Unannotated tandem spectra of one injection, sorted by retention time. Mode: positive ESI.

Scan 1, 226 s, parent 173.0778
173.0815 100
167.9532 12
155.1066 6
152.0618 10
150.0135 85
148.0397 10
143.0569 9
139.0697 22
132.0051 33
130.0055 6
123.1137 15
122.0163 7
116.9930 14
113.0179 4
102.9683 9
76.0394 33

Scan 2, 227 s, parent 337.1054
337.1044 100
332.1030 8
321.1284 10
317.2121 11
314.1081 7
296.1608 8
295.0060 9
293.0907 9
289.0800 10
278.0637 7
274.9084 9
257.1989 6
237.1609 9
234.0056 8
226.0729 8
225.1214 10
223.1435 13
218.0783 8
207.0683 7
191.0523 13
144.1154 11
132.0850 9

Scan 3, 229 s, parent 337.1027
337.1042 100
335.1784 12
335.0916 11
331.2097 11
304.1198 11
298.9614 20
293.9077 18
293.0974 13
267.1732 9
247.0112 9
243.1419 12
233.1624 13
218.1187 11
216.0301 11
213.1184 12
213.0787 17
212.1208 11
176.0032 14
174.8980 9
123.1187 14
121.0265 10
95.0486 9

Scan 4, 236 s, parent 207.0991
207.1005 100
196.0591 6
188.0998 5
184.9601 4
184.0315 4
182.9853 5
175.0451 5
175.0191 5
164.0729 4
162.0165 6
158.0096 10
146.0580 5
144.9960 4
84.9539 5
76.0246 5

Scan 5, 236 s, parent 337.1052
337.1047 100
333.0339 7
320.2958 10
319.1167 12
318.8910 7
307.1898 6
301.1814 8
296.0055 9
281.0835 9
277.9099 7
269.0320 9
261.1522 7
226.0497 7
204.1248 12
197.0251 8
188.1529 8
179.9900 8
176.9888 8
159.1203 7
103.0606 7
98.9865 7
85.1014 7

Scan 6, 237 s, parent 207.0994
207.0986 100
202.9606 5
189.0903 6
187.0708 6
179.0132 6
177.0046 6
165.1275 7
164.9937 3
163.1109 9
162.0081 10
143.9927 7
105.0357 8
95.0865 5
91.0530 6
83.0215 8

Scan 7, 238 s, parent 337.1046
337.1062 100
335.1888 7
319.2920 9
319.2312 7
305.0952 11
303.1971 9
299.2059 8
294.9117 8
292.9685 8
290.0701 14
285.0104 8
281.9787 8
274.9788 7
259.0703 8
256.9720 10
250.9375 7
238.1325 7
215.0244 6
191.0442 11
176.0787 9
166.1338 13
99.0449 11

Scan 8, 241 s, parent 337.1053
335.1865 50
321.9920 67
320.1417 43
297.0681 69
295.2087 60
289.0750 57
278.2307 100
277.1907 69
261.0424 64
260.0952 71
256.0446 64
223.0378 60
201.0502 50
193.1215 55
183.0385 48
161.0266 52
147.0834 74
140.0686 67
133.1047 74
132.9598 48
130.0853 43
91.0555 43

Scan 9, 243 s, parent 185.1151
185.1147 100
182.1303 8
181.0175 6
173.0230 10
172.0794 5
168.0186 6
167.1161 7
163.1162 6
163.0049 8
162.9143 10
161.9749 6
161.0399 29
160.0835 8
143.9532 8
141.0316 8
131.9987 6
131.9733 6
131.0500 37
130.0609 6
118.9382 6
93.0690 5
93.0403 7

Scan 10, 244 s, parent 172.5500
169.0348 13
168.9940 11
168.0204 30
162.0669 13
157.9700 11
150.0128 92
149.9684 17
149.9388 8
149.0199 8
142.9937 8
141.0269 14
131.9996 48
131.9701 8
131.0502 100
121.9886 7
116.9929 15
113.9905 16
85.0680 15
84.9578 18
83.9593 10

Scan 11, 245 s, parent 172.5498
169.0295 6
168.0198 29
161.0543 8
151.0231 7
150.9837 5
150.0113 50
147.9718 8
145.0044 5
133.0165 8
132.0496 11
132.0012 7
131.9690 6
131.0506 100
126.9781 8
122.0196 9
117.9787 8
113.9884 6
113.9669 18
104.0576 7
103.0563 12
97.9918 4
80.9931 6

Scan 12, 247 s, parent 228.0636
228.0663 100
204.9585 7
196.0836 12
186.9544 8
122.1058 5
111.1163 6
83.0199 7

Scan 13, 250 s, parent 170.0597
170.0580 100
159.0472 8
148.0191 25
142.0645 9
140.9888 14
134.9632 5
132.9568 9
130.0072 10
118.0012 10
115.0426 11
84.9553 8

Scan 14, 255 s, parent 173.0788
173.0773 38
168.0206 11
163.0272 10
162.0680 14
158.9300 17
150.0156 100
142.9905 20
139.1093 11
132.0068 11
131.9346 10
122.0200 12
113.9626 12
109.0936 11
101.0771 5
100.9946 29
98.9985 9
98.1057 19

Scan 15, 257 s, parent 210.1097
210.1093 100
207.1343 8
189.0650 15
188.0316 8
173.0473 10
166.0002 7
105.0699 15

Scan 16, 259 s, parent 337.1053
337.1044 95
335.0175 18
334.8636 9
303.9212 11
299.1252 8
281.0885 11
276.0062 7
256.0818 11
255.0650 100
237.0597 7
234.1072 21
233.9695 10
224.1033 9
223.9427 7
199.0730 12
192.9138 8
181.0637 8
176.9493 8
165.1313 13
151.0946 9
141.0179 9
137.0204 9

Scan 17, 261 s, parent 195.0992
195.0987 100
190.9927 5
177.9741 7
177.1065 6
177.0292 7
164.0738 15
163.0060 6
160.0848 8
156.0919 10
152.0925 7
135.0842 7
135.0470 5
129.0682 5

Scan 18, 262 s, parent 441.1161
441.1206 100
399.0912 7
379.0313 4
371.9267 5
336.9757 5
324.0944 5
322.0116 5
316.0386 4
300.1997 5
265.0782 15
251.1411 5
243.0951 4
241.0466 5
238.0621 4
199.0227 25
198.9670 4
192.9810 5
181.0168 5
162.0890 6
149.0882 5
119.0840 5
116.0706 5

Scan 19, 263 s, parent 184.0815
175.0744 13
159.9703 100
159.9244 11
141.9596 38
139.0785 8
137.9710 6
137.0941 8
131.9758 22
128.0216 13
127.9827 11
115.9522 14
113.9637 25
113.0942 9
109.1041 30
97.0632 13
83.9513 9
79.0220 15

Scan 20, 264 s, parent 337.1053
337.1028 100
335.1915 15
335.1556 17
335.0180 25
319.2866 9
317.0940 11
312.0858 12
275.1382 10
271.1355 17
258.0897 14
255.0616 95
234.9719 11
228.0163 10
211.0975 11
197.1463 10
190.8539 10
163.0086 10
162.1349 13
159.1179 11
151.0921 9
131.0303 12
126.0564 9

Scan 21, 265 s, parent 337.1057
337.1025 100
335.0209 18
319.2037 12
316.0747 12
304.9682 14
287.1219 10
275.1725 10
273.1831 11
256.0664 18
255.0633 46
242.1706 12
235.0924 12
233.0312 14
226.0745 10
224.0336 10
215.0692 12
199.0620 12
195.1411 12
190.0342 11
137.0184 11
130.0485 12
93.0690 14

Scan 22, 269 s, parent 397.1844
397.1818 100
393.6812 8
387.1896 8
371.9547 9
360.0394 13
338.0768 7
337.1070 26
330.9484 8
324.9796 11
313.0742 7
283.9671 7
272.9435 8
261.1026 6
237.0884 11
234.9432 7
222.8959 10
197.1315 9
187.1089 9
151.1121 10
151.0766 8
143.1031 8
135.0056 7

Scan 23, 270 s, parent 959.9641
959.9628 100
955.9216 11
949.9775 13
941.0211 12
901.9487 12
827.2833 12
810.0911 12
800.9211 12
777.9976 12
755.9560 13
535.9698 11
526.9222 13
430.9926 13
412.1989 13
410.0330 14
395.0207 12
323.0024 13
270.9785 12
226.1335 11
218.0630 13
186.0086 11
182.0802 11

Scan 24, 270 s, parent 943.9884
943.9949 100
883.8281 9
832.4572 6
786.7416 6
743.5227 6
734.8878 7
703.2965 6
618.8698 6
581.1029 9
579.9990 6
567.8940 9
565.3016 6
479.7459 6
479.0933 9
479.0439 6
462.0869 6
450.9515 6
449.1749 6
419.4254 6
419.1581 7
343.1747 10
168.0595 6

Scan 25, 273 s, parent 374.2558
374.2529 100
372.2414 9
372.0807 6
344.0994 6
337.1511 7
315.9703 6
306.1084 8
297.1665 13
296.0297 7
294.0663 6
262.1383 6
260.9182 5
221.0509 5
204.9786 5
202.9996 6
199.8695 5
153.1240 10
149.0581 5
136.1183 5
135.1157 5
118.9916 4
81.0694 7

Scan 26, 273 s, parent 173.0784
173.0787 100
151.0133 8
150.0134 49
133.9819 9
133.0029 7
132.0033 16
131.9220 7
122.0229 5
99.0821 12
84.9600 16

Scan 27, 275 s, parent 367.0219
367.0203 100
365.1280 18
365.0936 10
356.9299 12
351.1982 22
326.0149 10
323.0256 11
313.1834 13
308.1523 10
304.0736 10
287.0696 40
286.0565 16
285.0280 10
283.9949 9
243.0849 15
225.1360 15
201.1569 12
179.0309 9
175.0327 13
174.9378 14
169.0227 11
113.0615 25

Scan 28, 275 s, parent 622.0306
622.0276 100
619.0791 7
578.9719 8
540.0010 12
538.0222 7
526.4685 6
500.6015 7
479.7086 10
475.9955 9
468.2115 7
451.1666 6
441.9430 6
393.9553 7
367.0121 6
352.9379 6
351.9567 8
345.0216 10
319.7392 7
268.9805 8
247.9283 9
165.9477 6
84.0811 10

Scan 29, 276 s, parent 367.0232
367.0205 100
365.1436 28
353.9901 9
345.9281 13
343.8665 13
339.1014 9
311.1942 11
303.0600 12
299.2043 19
295.9712 16
288.0468 11
287.0665 17
261.0187 10
248.9762 13
243.0476 12
236.0730 11
224.9383 9
217.1266 15
121.1007 13
115.0386 18
114.0621 13
113.0587 27

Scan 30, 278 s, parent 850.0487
850.0435 32
809.0033 19
808.0018 100
800.4243 5
746.9569 5
736.7822 4
693.9896 5
649.8823 4
622.7614 6
602.0602 5
564.9642 5
563.9719 6
518.0856 4
508.9644 4
468.7618 4
461.9902 4
442.9813 5
394.9789 5
299.9291 10
255.9876 7
244.9228 6
212.9070 5

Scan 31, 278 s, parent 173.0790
173.0814 80
166.1212 17
150.0149 100
149.0039 12
148.9799 9
132.0047 9
131.9307 5
113.0975 12
104.0122 10
84.9614 7

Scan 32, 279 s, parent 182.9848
177.9791 37
176.9711 7
169.0681 16
165.0912 8
161.9711 16
161.0496 11
160.9756 18
159.9720 100
154.9872 9
142.9899 7
137.0947 5
131.9738 15
125.9826 7
117.0694 9
114.9666 7
113.9651 22
110.1075 10
109.1006 9
97.9671 11
81.0671 11

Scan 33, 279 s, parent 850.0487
850.0498 59
810.0083 6
809.0158 12
808.0066 100
778.9656 7
775.0541 7
706.7917 6
696.4612 7
675.9830 16
655.9757 5
629.2369 6
608.2021 6
563.9677 8
543.9572 9
462.8267 6
328.9665 5
319.9425 12
284.9742 5
248.1311 5
201.9911 5
151.0397 7
118.9624 7

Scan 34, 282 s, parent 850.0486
850.0479 42
809.0088 19
808.9213 6
808.0066 100
807.9024 13
768.0520 5
748.1419 5
729.9270 5
695.9626 9
693.9970 6
676.9950 10
675.9718 10
563.9777 7
541.3253 5
425.0201 8
405.1488 6
385.0664 6
333.0686 11
311.0809 6
243.9462 6
220.8701 6
173.0074 6

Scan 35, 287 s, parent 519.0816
509.0954 19
507.9921 10
507.5001 21
499.2116 14
492.0851 27
491.0841 90
473.0852 16
459.0937 10
457.1080 32
431.0697 14
411.0830 22
403.0688 13
361.0854 12
352.0799 24
351.0757 100
334.0760 17
333.0632 100
321.0769 10
315.0551 62
297.0471 27
244.2955 13
217.0423 12

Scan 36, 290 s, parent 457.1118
457.1168 100
455.1935 8
418.9273 9
408.0144 7
388.9439 7
381.1722 8
379.1722 7
373.0873 9
355.0930 15
344.0774 7
327.1375 8
313.0533 8
299.0978 10
293.0067 9
284.0848 7
282.0749 7
281.0803 10
265.1422 7
246.8984 8
223.1687 9
218.8360 8
217.0573 7

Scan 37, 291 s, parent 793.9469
793.9468 100
785.4368 7
784.4552 9
735.0970 7
728.4078 11
548.2919 14
540.2803 7
361.2177 8
360.2182 13
356.2306 7
315.1664 20
312.1331 9
282.1830 12
247.1288 11
243.1092 9
229.1228 6
209.0865 7
202.1301 7
202.0903 7
187.1063 14
159.1111 7
86.0968 13

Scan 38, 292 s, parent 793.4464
793.4442 100
756.4778 6
729.3917 6
727.3613 12
717.3633 6
620.2872 7
581.7549 6
557.2944 7
548.3020 10
542.2995 7
540.2850 7
505.2646 8
469.2311 8
370.9136 6
363.0729 6
282.1830 17
279.9447 6
235.1100 6
209.0915 6
202.0812 8
86.1004 12
83.0212 6

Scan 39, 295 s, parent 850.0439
850.0385 42
809.0212 14
807.9998 100
740.5770 9
733.3455 6
695.9984 6
675.9783 11
655.9667 9
563.9642 14
543.9836 6
514.0439 7
498.9949 6
431.9536 6
398.8509 6
378.1728 7
348.1577 6
286.0347 7
246.9202 10
245.9400 11
244.9592 6
216.9271 6
183.9511 6

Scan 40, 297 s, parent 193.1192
193.1222 100
181.0808 12
177.0392 13
176.0302 6
174.9697 8
170.9928 18
135.1109 7
135.0811 10
135.0431 12
124.9755 7
109.1005 8
86.0950 8

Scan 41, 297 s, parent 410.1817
410.1857 100
408.2119 13
406.0576 14
389.1162 9
368.0037 17
363.9407 12
306.9387 14
297.2388 13
292.9079 15
259.1067 10
250.0359 12
234.1493 45
231.1258 11
231.1092 12
219.1454 16
219.1116 8
218.1174 34
217.1650 12
190.0899 11
130.8716 9
129.0489 12
83.0218 14

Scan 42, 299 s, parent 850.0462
837.0739 6
809.0090 39
807.9996 100
797.4963 8
746.3074 6
735.7153 7
696.0033 6
693.9904 10
675.9680 19
643.2729 6
635.9426 6
602.9351 6
543.9655 6
506.2833 5
471.9578 7
427.0972 6
349.9817 5
329.9923 6
262.9372 5
258.9507 7
244.0929 10
210.9188 9

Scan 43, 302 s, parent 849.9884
849.9854 90
808.9999 17
808.0034 100
807.9033 12
784.4402 11
675.9822 12
613.8331 16
605.3491 9
551.9686 9
551.3156 9
319.9338 13
316.1806 9
272.1513 8
256.3018 9
214.1625 9
213.1578 17
199.1009 10
185.1665 21
173.9853 8
132.1058 8
129.1022 10
86.0952 14

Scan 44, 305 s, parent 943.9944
943.9934 100
921.9782 11
913.2616 11
893.6630 15
890.4822 14
759.9860 10
758.6876 13
730.8749 12
724.6785 11
669.7796 11
604.7589 10
563.8786 12
510.9805 11
467.9488 12
452.2675 10
432.6569 14
390.8245 10
355.0527 12
335.0231 12
195.0729 16
136.0809 14
135.0013 11

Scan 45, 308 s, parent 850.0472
850.0516 65
847.7314 6
808.9975 22
808.0148 100
807.6797 8
789.9901 7
727.6760 11
675.9805 37
672.9176 7
655.9644 12
617.2214 9
543.9604 11
462.0013 8
440.9805 7
388.9710 6
379.2841 10
379.1349 7
264.9347 7
254.9724 6
237.9424 9
221.1385 6
215.1347 7

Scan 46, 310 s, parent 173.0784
173.0755 100
169.9942 6
161.0719 8
150.1893 4
150.1158 5
150.0167 45
132.0009 11
122.0227 15
96.9956 6

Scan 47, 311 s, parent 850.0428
850.0405 19
848.5174 5
809.9861 7
809.0092 23
808.0040 100
797.6353 5
583.9706 5
543.9971 8
523.9545 5
460.9870 7
430.9187 5
389.0356 5
359.9587 6
348.9756 5
334.9262 5
309.9701 6
304.1319 5
246.9200 5
236.9644 5
161.0309 5
138.0567 5
129.1003 5

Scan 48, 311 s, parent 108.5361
99.0123 36
98.0123 20
96.0101 100
86.9968 31

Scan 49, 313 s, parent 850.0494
850.0433 62
808.9964 46
808.0829 8
807.9962 100
807.8576 7
781.6133 6
766.3992 8
725.9823 8
676.9876 9
675.9741 15
666.3584 7
580.9790 6
543.9553 7
540.7962 6
449.9549 6
439.1901 7
372.9026 6
350.0276 6
297.2330 7
246.9250 7
245.9348 10
164.9592 6

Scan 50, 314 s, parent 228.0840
228.0834 18
220.0390 11
219.0191 8
216.1169 10
215.0962 18
209.0590 41
201.0131 9
200.0523 65
193.0401 11
185.9806 10
182.0941 15
181.0856 100
181.0152 9
179.0471 27
177.0054 16
176.9673 9
160.0017 11
158.9932 16
135.0780 30
134.9969 24
121.0613 8
98.9756 18

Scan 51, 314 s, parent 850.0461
850.0392 26
848.4765 6
809.0101 17
807.9998 100
807.9336 11
792.9793 6
773.4125 6
693.9864 5
675.9850 9
675.8978 5
647.0078 5
439.1945 45
434.2346 23
429.9532 11
313.1129 6
237.1503 23
236.8411 6
212.9191 5
203.0474 8
181.0862 11
135.0015 6
127.8322 6

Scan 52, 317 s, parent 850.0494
850.0471 41
846.6361 6
846.0278 5
810.0027 5
809.0118 10
808.9443 5
807.9978 100
807.9156 5
689.8750 5
675.9912 7
624.0174 6
583.9755 9
566.9183 5
544.9619 5
460.9844 5
451.9424 6
439.9606 5
396.9709 5
369.1754 5
338.9315 5
297.9344 7
175.9877 6

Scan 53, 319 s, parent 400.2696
400.2710 100
382.0968 5
365.1703 6
362.2039 5
352.9178 5
340.2950 5
340.0508 9
338.0989 6
303.0746 6
295.1562 8
285.8251 5
276.9447 6
254.9056 6
237.1497 5
223.1643 5
199.0095 6
198.9634 8
179.1433 7
161.1342 7
157.0955 9
152.1172 4
95.0861 5

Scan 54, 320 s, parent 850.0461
850.0455 34
843.8157 6
828.3806 6
808.9943 17
807.9973 100
777.5053 4
776.9994 5
741.8484 5
705.8662 4
681.7900 5
675.9801 14
662.9478 5
655.9803 5
637.1418 5
612.8152 4
581.9800 4
563.9866 5
523.9733 5
464.0930 5
412.9361 5
173.0722 5
155.9653 5

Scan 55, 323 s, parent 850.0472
850.0380 34
810.0181 6
808.9964 24
808.9286 7
808.0002 100
807.9296 8
775.9493 7
675.9742 16
667.9454 8
654.0268 7
543.9534 10
512.2100 6
492.1066 6
467.1656 8
431.9474 6
398.2384 6
312.9963 6
245.9357 6
183.9523 6
175.9879 7
173.0675 6
82.9452 6

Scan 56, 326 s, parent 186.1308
186.1278 60
182.1322 12
181.9509 8
181.1259 36
170.0567 8
165.0106 11
164.1123 8
163.1136 100
146.1019 8
145.1052 12
145.0006 8
144.0610 11
141.9570 10
139.0779 7
127.0966 24
117.0746 6
116.9709 5
98.9866 7
77.0048 20
75.0263 6

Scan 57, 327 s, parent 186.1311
186.1301 100
182.1256 14
181.9864 10
181.9449 22
181.1275 66
181.0210 8
180.9949 7
179.8691 14
165.1068 8
164.1228 8
163.1146 99
163.0065 14
162.0993 8
132.9680 7
131.9739 6
127.0848 11
117.9782 11
117.0721 8
111.0791 5
93.0374 11
75.0265 8

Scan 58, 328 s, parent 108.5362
106.5198 11
98.5113 100
97.5120 29
77.0037 16

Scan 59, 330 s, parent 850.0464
850.0392 17
809.0226 15
808.0031 100
768.8397 7
703.8259 5
676.9768 7
675.9794 19
626.7878 6
598.7581 5
543.9601 20
527.0278 6
520.7818 8
484.9344 6
450.9339 6
431.9603 7
430.9470 5
380.7926 5
312.9043 5
303.1309 6
247.9244 5
246.9150 11
223.9420 7

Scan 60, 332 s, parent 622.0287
622.0347 100
519.9605 8
519.1096 8
498.4908 9
477.9936 7
439.7724 8
432.0057 7
406.9640 11
351.9567 19
350.9116 8
332.9418 11
329.9400 8
309.9492 9
287.9425 10
280.0702 9
274.9340 8
270.9817 11
266.9245 7
264.8852 11
263.1620 8
217.0705 8
194.9906 8

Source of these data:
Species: Mus musculus
Acquired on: Bruker impact HD (Q-TOF)
Preparation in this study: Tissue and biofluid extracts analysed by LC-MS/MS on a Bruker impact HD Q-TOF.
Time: embryonic day 17.5
Treatment: poly(I:C) (maternal immune stimulation)
Material: urine
Study: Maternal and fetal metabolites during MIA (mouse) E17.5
